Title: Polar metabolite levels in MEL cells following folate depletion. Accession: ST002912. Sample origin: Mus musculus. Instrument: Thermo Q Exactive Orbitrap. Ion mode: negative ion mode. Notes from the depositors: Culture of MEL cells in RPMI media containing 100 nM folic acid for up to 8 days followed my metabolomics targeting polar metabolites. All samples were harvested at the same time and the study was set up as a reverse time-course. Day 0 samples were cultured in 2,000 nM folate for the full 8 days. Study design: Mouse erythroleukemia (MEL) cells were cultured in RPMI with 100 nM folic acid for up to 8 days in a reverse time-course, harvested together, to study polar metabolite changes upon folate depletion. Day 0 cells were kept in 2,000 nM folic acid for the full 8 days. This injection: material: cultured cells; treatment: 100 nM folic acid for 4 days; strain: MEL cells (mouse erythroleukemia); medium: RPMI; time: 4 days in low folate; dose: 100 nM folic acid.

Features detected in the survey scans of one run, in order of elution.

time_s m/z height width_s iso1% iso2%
710 314.006 9.1e4 28 - -
710 253.476 8.9e4 16 - -
710 306.051 8.5e4 19 - -
710 407.987 8.3e4 14 - -
710 143.035 7.1e4 19 - -
710 274.058 6.9e4 14 - -
710 273.483 5.4e4 14 - -
710 203.057 5.2e4 37 - -
710 505.964 4.3e4 11 10 57
710 206.039 3.6e4 12 - -
710 142.999 3.4e4 51 - -
710 312.173 3.4e4 33 - -
710 187.062 2.7e4 14 - -
710 427.028 2.7e4 9 - -
710 91.040 2.5e4 9 - -
710 164.984 2.4e4 21 - -
710 277.145 2.2e4 16 - -
712 244.953 4.5e5 12 - -
712 343.009 4.3e5 16 13 -
712 78.959 4.0e5 9 - -
712 359.004 1.1e5 14 - -
712 380.545 9.9e4 19 - -
712 549.550 8.4e4 14 61 -
712 338.006 6.5e4 37 - -
712 250.948 5.4e4 42 - -
712 308.073 4.6e4 54 - -
712 110.036 4.5e4 16 - -
712 323.063 4.3e4 14 - -
712 468.960 4.2e4 30 - -
712 148.965 4.0e4 12 - -
712 93.035 3.3e4 16 - -
712 400.908 2.6e4 12 - -
712 228.994 2.5e4 12 - -
712 118.023 2.1e4 9 - -
714 110.025 3.2e5 99 - -
714 306.571 2.8e5 16 19 -
714 236.024 2.0e5 14 - -
714 452.084 2.0e5 14 - -
714 322.931 1.7e5 14 - -
714 152.535 7.6e4 16 - -
714 225.538 6.9e4 16 - -
714 226.942 6.7e4 16 - -
714 143.072 4.6e4 58 - -
714 315.010 3.8e4 28 - -
714 94.984 3.8e4 23 - -
714 189.041 3.5e4 37 - -
714 242.962 3.3e4 21 - -
714 731.105 2.5e4 12 - -
717 633.131 4.6e5 14 26 10
717 306.068 2.5e5 14 20 -
717 275.089 2.2e5 14 - -
717 308.979 1.3e5 23 - -
717 655.114 1.0e5 14 - -
717 649.099 7.3e4 12 - -
717 636.134 7.1e4 12 - -
717 175.019 6.3e4 14 - -
717 667.069 4.3e4 16 - -
717 278.003 3.4e4 40 - -
717 163.062 3.2e4 9 - -
717 185.082 2.9e4 9 - -
717 671.083 2.9e4 9 - -
719 312.009 3.0e5 33 - -
719 96.978 2.0e5 23 - -
719 293.535 1.9e5 19 - -
719 389.986 9.8e4 30 - -
719 485.937 5.5e4 9 - -
719 166.044 4.3e4 35 - -
719 154.088 2.7e4 16 - -
719 610.061 2.6e4 9 - -
719 164.036 2.4e4 14 - -
721 261.073 3.9e5 16 9 -
721 209.977 3.1e5 12 - -
721 270.940 2.7e5 12 - -
721 366.928 2.1e5 12 - -
721 281.016 1.9e5 12 - -
721 232.010 1.3e5 28 - -
721 116.983 9.1e4 58 - -
721 211.972 7.7e4 12 - -
721 348.918 7.6e4 12 - -
721 262.954 6.6e4 9 - -
721 175.034 6.0e4 14 - -
721 112.936 3.5e4 49 - -
724 275.018 3.9e5 14 - -
724 287.954 2.9e5 12 - -
724 229.047 1.3e5 16 - -
724 289.950 1.2e5 12 - -
724 132.995 1.1e5 14 - -
724 558.040 1.1e5 9 - -
724 463.968 9.5e4 16 - -
724 290.947 7.8e4 12 - -
724 269.943 7.2e4 12 - -
724 138.988 7.1e4 16 - -
724 242.465 7.0e4 9 - -
724 128.968 5.2e4 9 - -
724 110.970 4.5e4 9 - -
724 94.984 3.9e4 9 - -
724 197.958 3.9e4 44 - -
724 233.155 3.0e4 30 - -
724 166.015 2.9e4 12 - -
724 163.113 2.8e4 14 - -
